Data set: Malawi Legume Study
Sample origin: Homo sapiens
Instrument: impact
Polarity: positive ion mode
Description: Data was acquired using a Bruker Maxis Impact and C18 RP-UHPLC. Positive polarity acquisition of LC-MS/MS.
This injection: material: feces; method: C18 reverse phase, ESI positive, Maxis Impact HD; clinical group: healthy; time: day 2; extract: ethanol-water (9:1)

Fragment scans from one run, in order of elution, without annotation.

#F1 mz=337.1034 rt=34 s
strong (>30%): 337.1036
medium (5-30%): 84.0795 117.0070 252.9592 258.9769
weak (<5%): 159.0827 230.9527 273.0727 275.8936 277.9014

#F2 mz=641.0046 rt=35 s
strong (>30%): 602.0319 641.0081
medium (5-30%): 147.9573 332.9765 392.1552 414.0199 443.1667 517.9801 543.0267 620.0342

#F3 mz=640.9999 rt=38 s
strong (>30%): 602.0167 641.0042
medium (5-30%): 252.9334 266.0240 429.0351 455.9944 541.1354 584.0333 603.0203 622.0239

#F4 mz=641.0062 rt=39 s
strong (>30%): 602.0264 641.0068
medium (5-30%): 183.9549 269.7168 270.9322 328.7244 373.9613 436.0150 542.0030 577.7722

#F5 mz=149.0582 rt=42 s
strong (>30%): 149.0600
medium (5-30%): 103.0550 104.0052 104.0182 104.0519 105.0328 126.9982 130.0890 132.0026 135.0403

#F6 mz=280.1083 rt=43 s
strong (>30%): 136.0744 150.0576
medium (5-30%): 84.0454 104.0527 116.0691 119.0502 130.0482 133.0308 149.0215 262.0746

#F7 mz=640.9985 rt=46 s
strong (>30%): 519.0399 602.0265
medium (5-30%): 182.1420 387.0164 476.9606 521.9981 582.0041 589.0297 630.9922 637.9744

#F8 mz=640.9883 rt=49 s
strong (>30%): 269.9941 336.9543 361.8901 383.9247 501.9883 518.0105 540.0035 562.0061 602.0126 626.8232

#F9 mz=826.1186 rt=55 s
strong (>30%): 205.0986 622.0256
medium (5-30%): 188.0713 203.0516 207.1048 623.0364 644.0060 645.0056 646.0577 698.4377

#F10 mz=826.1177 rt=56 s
strong (>30%): 205.0959 622.0277
medium (5-30%): 188.0728 203.0513 539.6071 540.0073 621.9733 623.0374 644.0208 645.0134

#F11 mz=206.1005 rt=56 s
strong (>30%): 146.0598 188.0711
medium (5-30%): 118.0637 130.0658 132.0781 143.0728 144.0801 159.0941 170.0622 189.0746

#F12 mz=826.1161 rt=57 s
strong (>30%): 205.0966 622.0295
medium (5-30%): 160.0889 187.0559 188.0680 189.0718 203.0511 539.9993 623.0319 643.9991

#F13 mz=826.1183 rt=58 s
strong (>30%): 622.0264
medium (5-30%): 188.0721 203.0491 205.0961 623.0255 644.0200

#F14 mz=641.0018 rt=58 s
strong (>30%): 602.0135 640.9985
medium (5-30%): 246.9083 286.9440 434.1748 447.9330 582.0082 601.8884 631.4204 637.9694

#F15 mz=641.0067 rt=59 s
strong (>30%): 602.0260 641.0060
medium (5-30%): 350.9449 398.9718 459.7607 477.9917 531.3517 562.0212 603.0281 622.0392

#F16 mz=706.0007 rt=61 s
strong (>30%): 644.0087
medium (5-30%): 296.9286 307.9199 330.9991 377.1731 427.8092 602.0320 622.8187 645.0118 703.9822

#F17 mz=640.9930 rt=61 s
strong (>30%): 602.0212 622.0325
medium (5-30%): 183.9864 466.4955 518.0023 597.9230 603.0310 613.2140 619.9905 637.9996

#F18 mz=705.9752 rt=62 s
strong (>30%): 644.0114
medium (5-30%): 266.9460 561.9985 602.0140 622.0208 643.9458 645.0049
weak (<5%): 273.3323 373.9986 398.8465

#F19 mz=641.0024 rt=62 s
strong (>30%): 602.0189 641.0001
medium (5-30%): 125.9955 348.0008 412.9706 455.8933 470.0089 470.3493 518.2136 544.8214

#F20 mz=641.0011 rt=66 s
strong (>30%): 602.0186 641.0042
medium (5-30%): 235.0879 430.9326 451.0743 463.3644 472.0050 504.7662 537.9924 582.0143

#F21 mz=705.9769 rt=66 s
strong (>30%): 644.0117 705.9836
medium (5-30%): 269.9492 602.0240 604.0577 622.0472 645.0118 685.9705
weak (<5%): 357.3247 582.0082

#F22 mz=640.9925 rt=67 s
strong (>30%): 602.0261 640.9962
medium (5-30%): 231.9103 309.9504 329.6614 331.9529 340.1733 393.9740 582.0164 603.0250

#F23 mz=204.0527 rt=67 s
strong (>30%): 188.0723
medium (5-30%): 105.0331 118.0365 118.0649 120.9718 140.0486 144.0772 146.0533 170.0634 188.0419

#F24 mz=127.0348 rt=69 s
strong (>30%): 84.9593
medium (5-30%): 84.9904 95.0132 102.9489 102.9680 104.9732 107.0417 108.0464

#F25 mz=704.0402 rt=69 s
strong (>30%): 644.0092 645.0090
medium (5-30%): 226.9120 323.1631 411.9027 517.0554 518.0108 600.5047 602.0391 623.0347

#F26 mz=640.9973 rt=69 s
strong (>30%): 602.0223 641.0029
medium (5-30%): 233.9128 252.9354 264.9738 269.9337 435.9890 518.7941 582.0135 637.9772

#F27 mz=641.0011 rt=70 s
strong (>30%): 602.0284 641.0029
medium (5-30%): 204.9523 254.9297 348.9329 364.8348 424.4972 455.9851 562.0026 603.0331

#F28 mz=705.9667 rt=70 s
strong (>30%): 602.0193 644.0146
medium (5-30%): 353.9497 391.9319 542.0016 561.9998 601.9426 617.9865 643.3066 645.0197

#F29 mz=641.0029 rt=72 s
strong (>30%): 602.0201 641.0072
medium (5-30%): 309.9511 373.8427 393.9709 401.4952 455.9932 477.9866 542.0062 582.0097

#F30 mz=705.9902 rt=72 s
strong (>30%): 644.0120
medium (5-30%): 303.8228 370.9187 379.6974 597.5515 602.0264 622.0220 643.7101 645.0213 656.0557

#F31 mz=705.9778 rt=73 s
strong (>30%): 644.0168 705.9835
medium (5-30%): 84.9616 209.2444 222.8714 375.9660 582.0110 602.0231 622.0343 645.0140

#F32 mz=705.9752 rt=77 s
strong (>30%): 644.0102 705.9690
medium (5-30%): 248.9292 258.9802 391.0862 488.7785 602.0211 622.0309 645.0003 685.9805

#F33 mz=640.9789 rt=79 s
strong (>30%): 582.0215 602.0195
medium (5-30%): 215.0618 232.9861 382.9397 433.8656 485.1428 498.2617 530.9153 578.1459

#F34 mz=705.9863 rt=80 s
strong (>30%): 644.0089 705.9810
medium (5-30%): 126.0539 189.9631 334.0564 370.0435 490.3844 580.4468 602.0309 645.0197

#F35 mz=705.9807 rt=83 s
strong (>30%): 644.0099
medium (5-30%): 518.0018 602.0292 645.0240 705.9829
weak (<5%): 353.9561 427.9895 581.9756 622.0171 628.4131

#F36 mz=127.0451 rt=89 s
strong (>30%): 84.9597 102.9698
medium (5-30%): 83.0446 84.0491 109.0295

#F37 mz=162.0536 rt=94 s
strong (>30%): 162.0542
medium (5-30%): 105.0341 116.0524 135.0443 144.0490 155.9843
weak (<5%): 134.0633 136.9483

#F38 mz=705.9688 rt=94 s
strong (>30%): 644.0110
medium (5-30%): 134.0695 602.0190 603.0771 608.7671 645.0107 650.0049
weak (<5%): 538.3916 603.0155 657.9801

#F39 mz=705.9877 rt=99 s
strong (>30%): 644.0104 705.9857
medium (5-30%): 88.1092 353.0420 509.6880 582.0308 601.9970 602.0321 645.0197 684.0671

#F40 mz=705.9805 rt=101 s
strong (>30%): 644.0115 705.9763
medium (5-30%): 337.0997 393.0345 435.9467 562.0192 583.8431 602.0161 644.9745 645.0168

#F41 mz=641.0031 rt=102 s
strong (>30%): 518.0248 602.0286 641.0059
medium (5-30%): 149.0712 212.9124 333.9480 362.4432 582.0117 604.0224 638.0026

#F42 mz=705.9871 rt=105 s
strong (>30%): 644.0145 705.9850
medium (5-30%): 356.9210 454.0386 602.0246 622.0242 641.0441 643.8863 646.0082 657.9847

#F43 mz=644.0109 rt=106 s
strong (>30%): 644.0107
medium (5-30%): 602.0285 641.0037
weak (<5%): 374.9623 477.9981 519.9973 601.9581 603.0209 641.5030 642.0027

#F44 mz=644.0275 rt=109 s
strong (>30%): 582.0099 602.0284 640.9888 641.5018 642.0001
medium (5-30%): 247.9296 542.0157 562.0148 603.0424 637.9866

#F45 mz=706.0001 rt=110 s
strong (>30%): 644.0142
medium (5-30%): 83.0613 253.0876 337.2034 381.4240 493.8029 602.0241 622.0247 645.0074 650.0116

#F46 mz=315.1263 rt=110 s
strong (>30%): 149.0591
medium (5-30%): 85.0299 149.0374 196.0661 199.1454 234.2715 247.0896 255.9310 268.0943 281.0984

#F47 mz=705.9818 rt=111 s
strong (>30%): 644.0098 705.9834
medium (5-30%): 223.1236 363.9933 370.9716 477.1072 570.0822 602.0329 622.0258 644.9987

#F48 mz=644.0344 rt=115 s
strong (>30%): 602.0273 641.0082 641.5154
medium (5-30%): 221.9165 309.9200 459.9946 570.4955 582.0107 630.9949 641.3182

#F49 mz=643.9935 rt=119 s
strong (>30%): 561.9892 602.0231 641.0050 641.5005 642.0124
medium (5-30%): 118.0848 237.9461 259.9712 315.9095 603.0256

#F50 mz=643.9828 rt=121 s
strong (>30%): 602.0245 641.0046
medium (5-30%): 83.0181 286.0215 393.9900 496.9816 582.0261 620.9073 622.3034 641.4962

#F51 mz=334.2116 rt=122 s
strong (>30%): 147.0464 149.0660 204.1050 334.2096
medium (5-30%): 150.0679 223.0070 280.9393 283.1541 308.9739 310.9848

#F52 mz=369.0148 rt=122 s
strong (>30%): 277.8333 289.9376 297.9958 313.9508 319.6973 337.8929 339.0038 348.0052 349.0078 360.0063

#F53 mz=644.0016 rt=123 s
strong (>30%): 644.0099
medium (5-30%): 602.0284 641.0103 641.4897
weak (<5%): 204.0844 269.9323 373.9670 523.5317 603.0444 617.9624

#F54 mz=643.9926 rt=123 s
strong (>30%): 602.0195 641.0063 641.5096
medium (5-30%): 201.0439 542.0112 562.0142 603.0172 637.9780 641.6152 642.0073

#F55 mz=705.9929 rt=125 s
strong (>30%): 644.0150 705.9850
medium (5-30%): 182.9724 602.0123 602.5507 622.0347 643.9612 644.9637 645.0151 685.9869

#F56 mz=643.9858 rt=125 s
strong (>30%): 602.0168 641.0016 641.5055
medium (5-30%): 367.0130 455.9727 553.0035 582.0252 622.0432 632.4865 642.0104

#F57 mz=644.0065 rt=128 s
strong (>30%): 644.0112
medium (5-30%): 641.0051
weak (<5%): 266.9286 419.4345 540.0125 542.1425 602.0231 637.9669 641.5156 641.9905

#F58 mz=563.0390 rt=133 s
strong (>30%): 293.0157
medium (5-30%): 99.9958 226.9363 293.2209 294.0187 311.0202 363.0107 411.9568 451.0980 560.2855

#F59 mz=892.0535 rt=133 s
strong (>30%): 271.0314 622.0300
medium (5-30%): 156.0113 272.0340 273.0222 539.9989 623.0359
weak (<5%): 624.0386

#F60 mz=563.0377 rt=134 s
strong (>30%): 293.0159
medium (5-30%): 215.9779 271.0308 292.9478 294.0191 295.0081 311.0202
weak (<5%): 344.9937 485.4522 560.8082

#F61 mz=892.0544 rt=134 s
strong (>30%): 271.0321 622.0281
medium (5-30%): 156.0108 272.0339 539.9979 623.0273
weak (<5%): 457.9495 477.9961

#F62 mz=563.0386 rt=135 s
strong (>30%): 293.0132
medium (5-30%): 187.0868 229.1291 294.0186 295.0088 311.0323 363.0032 370.1024
weak (<5%): 165.0935 411.0305

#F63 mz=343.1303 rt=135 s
strong (>30%): 343.1306
medium (5-30%): 141.9284 147.0748 155.0022 163.0757 224.0469 249.0627 270.9878 312.7904 325.9333

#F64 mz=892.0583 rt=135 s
strong (>30%): 271.0328 622.0281
medium (5-30%): 156.0110 272.0303 273.0269 475.9875 540.0021 623.0311 624.0362
weak (<5%): 477.9875

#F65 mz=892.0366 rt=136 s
strong (>30%): 271.0338 622.0328
medium (5-30%): 156.0096 272.0367 273.0258 539.9779 541.0113 558.0216 623.0359 654.6046

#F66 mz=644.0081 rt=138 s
strong (>30%): 644.0115
medium (5-30%): 602.0214 641.0006
weak (<5%): 337.9959 393.9790 518.0121 603.0131 603.0765 617.9926 622.0319

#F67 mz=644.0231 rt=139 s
strong (>30%): 602.0219 641.0054
medium (5-30%): 252.0685 400.1461 561.9977 582.0157 603.0309 640.9569 641.5009 642.0109

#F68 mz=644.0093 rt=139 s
strong (>30%): 644.0110
medium (5-30%): 602.0228 641.0062 641.5050
weak (<5%): 444.9431 540.0056 582.0178 603.0214 617.9745 641.2426

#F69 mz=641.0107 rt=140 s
strong (>30%): 211.9220 254.9286 411.9769 426.0951 455.9995 479.9794 486.2348 562.0186 591.1177 602.0107

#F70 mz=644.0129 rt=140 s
strong (>30%): 644.0085
medium (5-30%): 602.0181 641.0051 641.5062
weak (<5%): 275.8653 332.9559 336.9596 395.9736 458.9872 567.2336

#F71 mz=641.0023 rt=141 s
strong (>30%): 602.0239 641.0024
medium (5-30%): 123.9972 243.9379 291.9297 311.9464 454.0305 455.9789 517.9957 582.0170

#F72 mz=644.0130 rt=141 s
strong (>30%): 644.0112
medium (5-30%): 602.0235 641.0051
weak (<5%): 98.0634 359.0689 476.0072 582.0195 604.0220 641.5012 642.0031

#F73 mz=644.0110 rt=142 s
strong (>30%): 644.0101
medium (5-30%): 602.0291 641.0046 641.5004
weak (<5%): 331.6569 348.0008 603.0198 622.0221 639.9553 642.0112

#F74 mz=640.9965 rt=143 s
strong (>30%): 602.0234 603.0089
medium (5-30%): 253.9355 392.9756 435.9536 511.4073 517.9873 540.0109 562.0142 637.9667

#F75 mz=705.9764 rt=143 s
strong (>30%): 644.0087 645.0109
medium (5-30%): 318.1118 415.0060 486.9861 503.8911 518.2039 582.0112 602.0335 622.0118

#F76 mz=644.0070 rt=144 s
strong (>30%): 644.0110
medium (5-30%): 602.0246 641.0049
weak (<5%): 247.9326 521.9804 582.0241 603.0295 637.9755 640.9079 641.3058

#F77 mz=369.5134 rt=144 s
strong (>30%): 158.9325 183.9528 194.0596 229.9227 247.9297 302.0003 317.6965 331.9593 339.2380 353.9576

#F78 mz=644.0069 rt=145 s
strong (>30%): 644.0117
medium (5-30%): 602.0164 641.0023 641.4949
weak (<5%): 518.0063 562.0139 603.0029 622.0023 640.9293 641.9969

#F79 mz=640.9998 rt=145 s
strong (>30%): 602.0243 641.0062
medium (5-30%): 298.9550 477.9916 542.0068 562.0146 582.0282 603.0129 637.9712 638.2106

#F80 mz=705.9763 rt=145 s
strong (>30%): 644.0154
medium (5-30%): 285.9549 378.9879 434.4457 450.2672 591.4734 602.0233 622.0240 645.0055 705.9854

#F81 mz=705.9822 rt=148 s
strong (>30%): 644.0065 705.9818
medium (5-30%): 186.0848 277.9146 383.1057 384.0004 390.8553 596.5850 622.0310 645.0187

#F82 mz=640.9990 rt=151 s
strong (>30%): 602.0288 641.0059
medium (5-30%): 213.1052 371.9748 456.0094 540.0285 583.0073 603.0342 617.0154 639.3126

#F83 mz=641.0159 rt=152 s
strong (>30%): 307.9863 602.0192
medium (5-30%): 279.1530 290.0155 337.3918 567.9068 582.0314 586.0667 601.9351 601.9723

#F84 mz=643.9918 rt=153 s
strong (>30%): 562.0197 602.0243 641.0081 641.5090
medium (5-30%): 168.9448 238.9650 263.9554 288.2242 371.9873 642.0071

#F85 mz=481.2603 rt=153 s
strong (>30%): 481.2599
medium (5-30%): 138.0636 231.1384 332.8827 339.2173 346.9947 403.0242 413.3318 471.6756 478.7392

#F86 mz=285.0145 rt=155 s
strong (>30%): 156.0114 285.0185
medium (5-30%): 83.0884 92.0485 108.0431 198.0232 216.0311 224.1337 234.0449 239.9354

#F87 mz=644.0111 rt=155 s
strong (>30%): 644.0081
medium (5-30%): 602.0179 641.0061 641.5114
weak (<5%): 182.9733 394.4330 517.9775 622.0167 635.6539 637.9685

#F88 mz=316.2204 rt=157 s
strong (>30%): 149.0601
medium (5-30%): 95.0872 105.0354 150.0599 156.1405 157.1303 159.0773 185.1349 295.9261 305.6801

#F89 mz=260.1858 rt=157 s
strong (>30%): 260.1873
medium (5-30%): 85.0276 132.1038 171.0509 201.1115
weak (<5%): 83.0761 127.0199 174.0961 208.0022 244.9285

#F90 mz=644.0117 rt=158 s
strong (>30%): 644.0110
medium (5-30%): 602.0267 641.0059
weak (<5%): 140.0575 248.9249 299.0854 622.0261 637.9312 641.5027 642.0061

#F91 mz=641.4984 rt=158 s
strong (>30%): 602.0270 622.0519 637.9686
medium (5-30%): 214.1169 227.9890 291.9506 358.9144 444.7962 452.8348 488.7227

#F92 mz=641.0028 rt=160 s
strong (>30%): 602.0272 641.0085
medium (5-30%): 151.0238 171.0886 217.0188 364.9787 471.1438 518.0137 557.1925 639.3655

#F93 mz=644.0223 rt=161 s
strong (>30%): 602.0197 641.0024 641.4951
medium (5-30%): 273.0107 308.9424 370.9907 385.4194 413.9868 455.9961 599.8417

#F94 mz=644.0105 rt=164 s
strong (>30%): 644.0111
medium (5-30%): 542.0159 601.9842 602.0256 604.9948 641.0038
weak (<5%): 195.0309 294.0335 347.1287 601.9437

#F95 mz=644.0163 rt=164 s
strong (>30%): 644.0111
medium (5-30%): 602.0170 641.0029
weak (<5%): 331.9541 373.9619 603.0367 622.0303 640.8746 640.9321 641.5012

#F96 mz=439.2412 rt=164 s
strong (>30%): 147.0449 204.1024 292.2001 439.2416
medium (5-30%): 108.9194 119.0493 256.0612 274.2022 275.1700 293.2079

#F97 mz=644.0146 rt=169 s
strong (>30%): 644.0116
medium (5-30%): 602.0218 641.0056
weak (<5%): 226.0322 269.9379 518.0047 603.0290 622.0156 637.9766 641.5262

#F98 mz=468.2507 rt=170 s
strong (>30%): 177.0539 468.2520
medium (5-30%): 145.0262 147.0466 233.1365 234.1156 292.2033 322.2120 323.2068 454.8453

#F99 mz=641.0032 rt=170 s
strong (>30%): 602.0218 641.0013
medium (5-30%): 194.2034 207.9615 265.1599 367.1123 415.9783 540.0045 558.9493 562.0454

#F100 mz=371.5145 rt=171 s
strong (>30%): 243.9393 297.9879 330.0078 338.9801 341.6677 343.0903 348.0159 350.0032 358.0080 360.0163

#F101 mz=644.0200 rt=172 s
strong (>30%): 644.0107
medium (5-30%): 602.0229 641.0066 641.5029
weak (<5%): 223.2807 435.9827 474.2893 518.0183 519.3307 558.8022

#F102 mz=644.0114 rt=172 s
strong (>30%): 644.0101
medium (5-30%): 602.0203 641.0021 641.5067
weak (<5%): 297.0439 326.9811 450.4760 540.0074 622.0307 642.0061

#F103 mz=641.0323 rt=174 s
strong (>30%): 301.0288 536.8041 602.0278
medium (5-30%): 153.0995 280.6904 320.0995 372.9856 439.0427 490.1887 636.8713

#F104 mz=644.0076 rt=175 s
strong (>30%): 644.0104
medium (5-30%): 602.0225 641.0048
weak (<5%): 603.0131 608.9966 637.9796 640.9312 641.2053 641.5001 642.0093

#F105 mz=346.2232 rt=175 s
strong (>30%): 346.2184
medium (5-30%): 85.0281 99.9863 139.1088 147.1109 185.1203 203.1254 241.1411 266.1203 275.0242

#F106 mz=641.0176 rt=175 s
strong (>30%): 212.9210 235.1058 323.0949 331.9407 341.0690 373.9660 582.0102 602.0162 622.0344 637.9603

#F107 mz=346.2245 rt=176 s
strong (>30%): 346.2243
medium (5-30%): 85.0295 139.1149 203.1255 241.1455 269.1320 287.1548
weak (<5%): 175.0393 270.1739 285.0524

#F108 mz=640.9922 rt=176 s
strong (>30%): 298.0478 339.3058 426.4966 485.9275 562.0120 582.0180 602.0112 603.0356 637.9726 639.3251

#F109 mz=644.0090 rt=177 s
strong (>30%): 644.0109
medium (5-30%): 602.0307 641.0013
weak (<5%): 561.9999 582.0110 603.0385 622.0312 637.9800 641.4957 642.0048

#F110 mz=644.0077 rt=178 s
strong (>30%): 644.0151
medium (5-30%): 282.1366 539.9985 582.0081 602.0363 641.0079 642.0216
weak (<5%): 311.9793 475.5008 603.0311

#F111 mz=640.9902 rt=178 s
strong (>30%): 455.0959 518.0050 542.0099 602.0215
medium (5-30%): 148.0829 242.9335 355.9848 522.0212 527.7955 581.9843

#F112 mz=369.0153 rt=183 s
strong (>30%): 185.9635 229.9162 243.9373 247.9351 270.9417 313.1549 348.7221 349.0063 350.0032 360.0066

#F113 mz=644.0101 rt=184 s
strong (>30%): 644.0125
medium (5-30%): 602.0247 622.0294 641.0080 641.5072
weak (<5%): 455.9971 582.5660 625.9874 640.3464 641.9896

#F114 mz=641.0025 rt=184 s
strong (>30%): 602.0196 641.0056
medium (5-30%): 201.9662 244.0171 247.9325 371.9726 435.6540 447.9612 591.8958 603.0227

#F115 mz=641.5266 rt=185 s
strong (>30%): 602.0213
medium (5-30%): 166.0658 242.9860 292.7485 311.0634 391.9798 518.0098 599.2011 638.1644 639.8519

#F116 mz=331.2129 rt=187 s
strong (>30%): 86.0997 147.1191 149.0595 150.0631 157.0452 200.1895 263.0573 274.0015 309.0678 329.2028

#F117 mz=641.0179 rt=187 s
strong (>30%): 602.0246
medium (5-30%): 168.8577 194.9564 303.1727 344.9780 536.1523 537.3163 581.8021 582.0192 619.9717

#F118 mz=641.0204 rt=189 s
strong (>30%): 185.1290 207.0630 288.9319 331.0416 455.9939 518.0015 518.5112 582.0277 602.0204 622.0253
